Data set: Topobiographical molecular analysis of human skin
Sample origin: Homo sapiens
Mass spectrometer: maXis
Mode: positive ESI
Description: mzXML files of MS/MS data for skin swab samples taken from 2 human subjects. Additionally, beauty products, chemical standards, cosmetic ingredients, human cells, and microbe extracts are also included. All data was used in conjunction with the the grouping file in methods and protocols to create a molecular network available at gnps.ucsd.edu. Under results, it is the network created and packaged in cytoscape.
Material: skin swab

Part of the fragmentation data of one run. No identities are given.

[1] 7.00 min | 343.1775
{"m_z": [105.034, 106.036, 127.113, 163.075, 164.079, 245.229],
 "rel_int": [31.3, 8.4, 4.8, 100.0, 17.9, 4.1]}

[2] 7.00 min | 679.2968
{"m_z": [133.087, 337.104, 338.107, 339.113, 365.136, 365.215, 366.138, 667.468, 670.445, 675.475, 675.981, 676.478, 676.975],
 "rel_int": [4.3, 50.4, 13.6, 5.2, 100.0, 4.8, 17.7, 5.7, 4.5, 4.4, 11.5, 5.7, 5.3]}

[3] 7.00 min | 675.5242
{"m_z": [133.087, 135.119, 149.062, 149.096, 159.104, 177.115, 337.105, 365.136, 366.137, 673.363],
 "rel_int": [6.7, 4.1, 4.9, 5.6, 4.1, 7.2, 44.9, 100.0, 17.9, 4.8]}

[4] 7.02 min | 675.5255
{"m_z": [163.073, 337.105, 365.136, 366.139],
 "rel_int": [4.5, 45.1, 100.0, 11.8]}

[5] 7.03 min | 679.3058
{"m_z": [254.145, 337.104, 338.108, 365.137, 366.139, 677.424, 677.487],
 "rel_int": [6.3, 51.5, 15.9, 100.0, 18.0, 4.8, 6.0]}

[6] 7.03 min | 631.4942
{"m_z": [261.111, 409.126, 410.129, 507.198, 623.440, 629.235],
 "rel_int": [13.6, 19.8, 5.4, 6.7, 5.4, 100.0]}

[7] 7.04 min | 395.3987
{"m_z": [105.070, 117.069, 119.086, 125.128, 131.086, 133.086, 145.103, 147.115, 159.116, 161.133, 163.039, 163.074, 173.133, 177.112, 187.149, 195.123, 196.124, 199.150, 201.168, 221.228, 227.178, 241.189, 271.260, 275.267, 297.256, 299.278, 377.327, 378.330],
 "rel_int": [13.0, 7.1, 6.3, 7.2, 6.3, 31.5, 29.4, 13.6, 10.1, 11.8, 5.4, 5.3, 14.9, 16.9, 6.2, 72.8, 15.8, 6.3, 6.5, 6.0, 7.6, 12.3, 9.1, 6.2, 10.9, 5.3, 100.0, 32.4]}

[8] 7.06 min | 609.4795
{"m_z": [101.045, 102.069, 105.033, 133.085, 163.074, 177.113, 201.161, 221.117, 227.177, 243.132, 309.199, 365.139, 377.213, 389.261, 395.363, 396.367, 411.361, 474.266, 509.285, 531.388, 541.640, 593.943, 600.913, 601.420, 601.930, 602.599, 603.409, 603.907],
 "rel_int": [15.5, 14.9, 50.6, 54.0, 100.0, 19.5, 14.9, 50.6, 20.7, 16.1, 15.5, 19.5, 21.8, 14.9, 71.8, 30.5, 18.4, 15.5, 15.5, 24.1, 17.8, 21.8, 59.2, 23.0, 14.9, 16.1, 23.6, 23.0]}

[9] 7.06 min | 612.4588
{"m_z": [109.108, 123.084, 132.074, 133.087, 165.055, 173.136, 177.111, 232.112, 254.151, 287.182, 330.090, 337.099, 395.370, 396.368, 397.395, 413.293, 422.247, 423.203, 448.392, 531.386, 600.924, 601.427, 603.399, 609.439, 609.736, 609.938, 610.439, 610.937],
 "rel_int": [12.1, 8.6, 10.7, 13.1, 8.6, 12.1, 19.0, 9.3, 14.1, 10.0, 9.7, 13.1, 39.0, 13.8, 10.0, 9.0, 9.3, 9.0, 15.2, 20.0, 13.5, 24.5, 23.5, 83.8, 11.4, 100.0, 72.1, 11.4]}

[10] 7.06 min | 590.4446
{"m_z": [124.078, 131.068, 133.086, 134.090, 177.114, 205.166, 221.134, 243.152, 289.162, 329.300, 333.194, 337.106, 463.259, 569.322, 578.915, 578.964, 579.412, 579.510, 579.909, 580.413, 580.908, 581.390, 581.891, 582.387, 587.424, 587.926, 588.429, 588.927],
 "rel_int": [6.9, 4.4, 24.2, 5.5, 13.0, 4.4, 7.9, 7.7, 6.4, 5.0, 8.6, 11.3, 4.6, 4.8, 17.5, 7.0, 16.3, 4.1, 4.4, 6.8, 5.5, 10.9, 5.9, 5.0, 75.0, 100.0, 50.5, 20.4]}

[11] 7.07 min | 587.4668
{"m_z": [102.069, 111.072, 113.072, 117.093, 124.082, 127.147, 133.084, 177.114, 221.139, 274.080, 283.263, 289.159, 298.168, 333.196, 337.097, 383.738, 429.369, 479.247, 480.791, 507.273, 517.005, 559.365, 578.912, 579.410, 579.917, 581.397, 582.401, 585.313],
 "rel_int": [19.1, 17.0, 17.7, 21.1, 19.1, 18.4, 75.5, 44.2, 30.6, 17.0, 16.3, 25.9, 18.4, 16.3, 23.8, 17.7, 16.3, 21.8, 30.6, 35.4, 19.1, 27.9, 100.0, 83.0, 32.0, 29.3, 36.1, 16.3]}

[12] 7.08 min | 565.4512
{"m_z": [133.086, 144.072, 146.091, 175.097, 177.111, 188.100, 221.138, 329.306, 352.250, 377.223, 385.255, 450.282, 458.790, 484.403, 487.355, 536.065, 546.853, 551.312, 556.897, 557.393, 557.903, 559.372, 559.875, 562.382, 563.397],
 "rel_int": [72.0, 17.4, 10.9, 14.3, 12.8, 11.7, 16.2, 11.7, 16.2, 16.2, 11.7, 12.8, 18.9, 10.9, 19.2, 10.9, 15.8, 10.6, 100.0, 92.4, 49.4, 35.1, 20.4, 10.6, 14.0]}

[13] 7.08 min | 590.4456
{"m_z": [133.085, 144.072, 221.144, 243.161, 307.263, 318.203, 327.765, 333.191, 337.107, 365.129, 377.214, 384.276, 411.364, 472.276, 483.298, 507.279, 578.907, 579.409, 579.928, 580.410, 581.387, 581.890, 582.385, 583.373, 587.423, 587.926, 588.423, 588.926],
 "rel_int": [26.9, 18.9, 14.6, 10.5, 10.5, 10.2, 9.8, 22.2, 14.6, 12.0, 11.3, 10.5, 17.8, 9.8, 9.8, 10.9, 38.9, 38.9, 14.2, 10.5, 20.0, 23.3, 19.3, 10.5, 100.0, 94.5, 62.6, 19.6]}

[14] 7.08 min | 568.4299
{"m_z": [89.059, 115.071, 133.085, 161.108, 177.112, 221.139, 265.158, 285.274, 327.756, 331.170, 333.188, 377.210, 419.226, 421.241, 428.302, 458.789, 472.290, 556.901, 557.402, 557.899, 558.412, 559.377, 559.883, 560.377, 565.410, 565.914, 566.417, 566.916],
 "rel_int": [4.8, 5.0, 14.1, 4.2, 10.1, 5.7, 5.3, 4.9, 5.4, 5.4, 4.8, 4.5, 4.5, 4.4, 5.3, 4.8, 7.3, 24.3, 18.6, 10.2, 5.0, 19.2, 14.3, 4.1, 69.7, 100.0, 40.7, 10.5]}

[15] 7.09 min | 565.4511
{"m_z": [91.054, 133.089, 135.100, 224.896, 254.151, 262.121, 295.696, 309.196, 319.200, 326.201, 377.209, 392.339, 415.816, 451.266, 469.286, 498.259, 512.867, 529.372, 545.961, 556.897, 557.400, 557.898, 558.405, 559.377, 559.879, 560.377, 560.887, 563.385],
 "rel_int": [5.1, 26.7, 5.7, 5.7, 5.3, 5.1, 5.5, 5.3, 5.3, 7.1, 11.2, 5.3, 9.2, 5.5, 5.7, 5.7, 5.5, 7.3, 5.7, 100.0, 35.9, 28.0, 10.0, 18.0, 10.4, 7.8, 9.6, 5.5]}

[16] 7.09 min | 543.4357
{"m_z": [102.067, 124.079, 133.086, 175.010, 177.113, 178.113, 259.113, 333.192, 349.773, 419.225, 436.777, 525.297, 525.383, 534.883, 535.386, 535.888, 536.384, 537.366, 537.863, 538.361],
 "rel_int": [17.3, 7.0, 19.8, 4.2, 11.8, 4.7, 4.2, 8.3, 5.3, 5.6, 5.9, 5.7, 8.5, 100.0, 37.1, 27.5, 5.7, 25.0, 24.6, 5.0]}

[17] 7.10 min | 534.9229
{"m_z": [127.149, 133.090, 139.052, 184.107, 211.144, 241.248, 265.166, 285.282, 287.180, 318.192, 327.775, 329.304, 352.750, 370.224, 393.815, 428.268, 436.772, 437.282, 439.242, 490.862, 491.355, 497.363, 516.372, 524.846, 526.369, 527.774, 532.387, 533.352],
 "rel_int": [50.6, 63.3, 31.6, 43.0, 31.6, 50.6, 46.8, 34.2, 40.5, 31.6, 57.0, 41.8, 36.7, 35.4, 59.5, 31.6, 100.0, 55.7, 58.2, 38.0, 35.4, 32.9, 31.6, 31.6, 70.9, 36.7, 92.4, 44.3]}

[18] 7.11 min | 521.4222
{"m_z": [102.069, 133.086, 177.112, 210.113, 221.140, 241.253, 243.152, 254.141, 265.170, 285.282, 286.278, 309.194, 327.756, 371.787, 377.216, 406.248, 414.763, 417.241, 417.367, 417.737, 504.359, 512.873, 513.373, 513.875, 514.373, 515.348, 515.849, 516.354],
 "rel_int": [8.2, 25.0, 13.0, 5.1, 11.3, 5.1, 5.1, 4.2, 6.8, 6.3, 4.3, 4.1, 6.3, 4.9, 4.0, 7.4, 15.6, 5.7, 4.3, 4.1, 5.8, 100.0, 76.7, 30.2, 7.5, 46.9, 22.1, 8.5]}

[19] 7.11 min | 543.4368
{"m_z": [102.065, 117.090, 133.086, 177.112, 186.131, 197.223, 240.148, 264.246, 337.096, 340.220, 353.232, 371.254, 377.220, 418.798, 437.274, 445.817, 525.378, 526.379, 534.885, 535.387, 535.893, 536.382, 537.362, 537.870, 538.362, 541.374, 541.456],
 "rel_int": [11.8, 13.1, 52.0, 24.9, 12.2, 18.6, 12.2, 12.2, 14.5, 14.0, 15.4, 11.8, 13.6, 11.3, 12.2, 13.1, 15.8, 16.7, 100.0, 62.0, 31.7, 19.0, 71.5, 19.0, 15.4, 14.5, 18.6]}

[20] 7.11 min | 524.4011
{"m_z": [131.071, 133.087, 177.113, 221.137, 243.154, 265.167, 276.154, 305.747, 329.309, 333.192, 377.210, 414.760, 417.240, 419.231, 491.357, 512.871, 513.374, 513.873, 514.379, 515.349, 515.847, 516.353, 521.387, 521.886, 522.387, 522.883],
 "rel_int": [9.4, 16.5, 8.4, 14.0, 7.4, 5.6, 7.4, 5.5, 5.4, 5.3, 8.7, 9.8, 6.0, 5.5, 6.2, 46.0, 53.0, 20.8, 9.1, 39.7, 20.3, 10.6, 100.0, 94.1, 54.1, 14.0]}

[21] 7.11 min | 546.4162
{"m_z": [102.067, 117.095, 133.086, 161.113, 221.136, 325.702, 337.105, 377.218, 380.222, 399.865, 406.243, 413.284, 427.312, 436.775, 439.240, 526.380, 527.359, 534.884, 535.387, 535.883, 536.387, 537.360, 537.867, 538.383, 543.397, 543.899, 544.400, 544.895],
 "rel_int": [10.2, 10.2, 43.4, 12.7, 10.7, 11.1, 32.4, 14.8, 12.7, 13.9, 12.7, 14.3, 10.7, 22.1, 11.5, 13.1, 11.9, 46.3, 42.2, 23.0, 17.6, 34.0, 10.7, 18.9, 100.0, 98.4, 48.0, 22.1]}

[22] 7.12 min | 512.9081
{"m_z": [102.069, 132.081, 133.085, 177.113, 211.144, 224.115, 243.082, 243.152, 265.158, 269.243, 285.276, 305.741, 327.759, 329.307, 330.236, 342.192, 342.685, 397.237, 414.758, 415.262, 417.739, 439.047, 451.257, 495.362, 501.317, 504.863, 511.287, 511.343],
 "rel_int": [24.3, 24.3, 62.2, 52.4, 26.2, 24.3, 25.2, 57.3, 33.0, 36.9, 35.9, 26.2, 27.2, 44.7, 24.3, 24.3, 25.2, 29.1, 100.0, 30.1, 28.1, 25.2, 29.1, 26.2, 27.2, 43.7, 36.9, 53.4]}

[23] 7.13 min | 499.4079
{"m_z": [133.085, 177.111, 333.186, 384.233, 392.751, 393.241, 395.224, 482.345, 490.858, 491.360, 491.860, 493.335, 493.837, 494.333],
 "rel_int": [12.3, 7.1, 6.0, 5.9, 5.1, 4.1, 8.1, 4.3, 100.0, 55.1, 15.3, 23.7, 14.6, 5.7]}

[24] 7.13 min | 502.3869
{"m_z": [133.086, 177.112, 221.139, 254.142, 276.155, 285.282, 295.686, 329.306, 330.238, 333.187, 384.233, 392.750, 393.255, 393.748, 395.224, 395.725, 490.858, 491.360, 491.861, 492.362, 493.337, 493.838, 494.337, 494.845, 499.372, 499.872, 500.372, 500.878],
 "rel_int": [36.1, 20.7, 23.3, 10.4, 13.5, 8.0, 7.7, 9.9, 8.7, 9.0, 9.1, 10.6, 9.0, 7.8, 17.1, 10.1, 83.5, 98.1, 29.0, 9.3, 74.3, 60.5, 19.7, 11.7, 100.0, 78.0, 56.1, 17.8]}

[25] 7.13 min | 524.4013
{"m_z": [102.067, 133.089, 177.114, 189.096, 199.128, 221.140, 252.164, 254.142, 264.207, 289.165, 307.280, 333.189, 365.157, 414.765, 504.877, 507.371, 512.870, 513.371, 513.870, 514.369, 515.349, 515.849, 521.338, 521.386, 521.885, 522.201, 522.385, 522.886],
 "rel_int": [14.1, 15.2, 14.1, 9.9, 12.7, 21.6, 9.5, 9.9, 10.3, 13.8, 13.8, 12.7, 9.5, 10.6, 10.6, 11.3, 66.8, 72.5, 13.8, 17.7, 41.0, 36.0, 10.3, 100.0, 82.0, 12.7, 29.7, 35.0]}

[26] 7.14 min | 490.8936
{"m_z": [102.070, 133.084, 142.089, 166.092, 217.155, 217.196, 221.140, 232.121, 252.158, 265.154, 285.277, 295.689, 312.192, 326.067, 327.764, 329.325, 349.773, 350.264, 352.250, 373.225, 384.237, 392.749, 393.240, 395.225, 442.226, 479.305, 482.345, 483.345],
 "rel_int": [32.6, 93.3, 50.5, 32.6, 29.2, 30.3, 53.9, 30.3, 29.2, 29.2, 94.3, 30.3, 29.2, 34.8, 30.3, 42.7, 31.5, 28.1, 32.6, 29.2, 100.0, 44.9, 42.7, 43.8, 29.2, 32.6, 68.5, 37.1]}

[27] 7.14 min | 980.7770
{"m_z": [119.087, 132.074, 143.079, 207.116, 233.073, 242.255, 265.171, 277.223, 283.258, 285.279, 311.293, 313.229, 353.153, 355.013, 388.077, 397.241, 400.179, 411.324, 420.023, 485.296, 516.760, 541.334, 597.227, 683.358, 716.195, 950.394, 963.694, 964.686],
 "rel_int": [65.7, 65.7, 62.9, 71.4, 71.4, 65.7, 57.2, 77.1, 60.0, 82.9, 68.6, 60.0, 74.3, 77.1, 74.3, 65.7, 88.6, 65.7, 68.6, 65.7, 74.3, 62.9, 80.0, 60.0, 60.0, 62.9, 100.0, 62.9]}

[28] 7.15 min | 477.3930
{"m_z": [133.085, 177.113, 285.280, 329.308, 362.218, 370.734, 371.236, 373.213, 468.845, 469.346, 469.846, 471.322, 471.821, 472.324],
 "rel_int": [8.7, 9.0, 8.1, 4.4, 7.4, 8.0, 5.1, 9.5, 100.0, 57.5, 16.2, 61.0, 33.5, 7.5]}

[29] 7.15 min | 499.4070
{"m_z": [102.069, 124.077, 133.086, 177.112, 221.138, 230.162, 285.279, 308.224, 329.298, 352.247, 372.776, 384.240, 384.733, 392.748, 395.222, 468.843, 469.340, 479.245, 481.268, 482.844, 490.857, 491.359, 491.859, 492.358, 493.335, 493.838, 494.345, 497.335],
 "rel_int": [8.8, 10.4, 7.6, 9.4, 9.8, 6.1, 6.3, 5.9, 7.3, 9.0, 5.9, 7.8, 12.0, 11.8, 15.1, 8.4, 6.5, 8.4, 7.5, 7.8, 100.0, 54.5, 20.2, 14.9, 31.0, 38.8, 8.6, 7.1]}

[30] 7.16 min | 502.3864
{"m_z": [133.086, 142.087, 165.114, 188.102, 205.089, 210.122, 221.137, 285.283, 374.217, 392.748, 393.237, 439.442, 446.741, 453.286, 471.830, 482.266, 482.355, 490.856, 491.358, 491.854, 492.363, 493.338, 493.844, 494.322, 499.281, 499.370, 499.874, 500.376],
 "rel_int": [29.3, 19.0, 23.8, 19.7, 17.7, 23.8, 17.7, 21.1, 17.7, 45.6, 19.0, 18.4, 19.0, 18.4, 20.4, 20.4, 27.9, 61.2, 96.6, 24.5, 26.5, 44.9, 30.6, 37.4, 19.7, 100.0, 45.6, 27.9]}
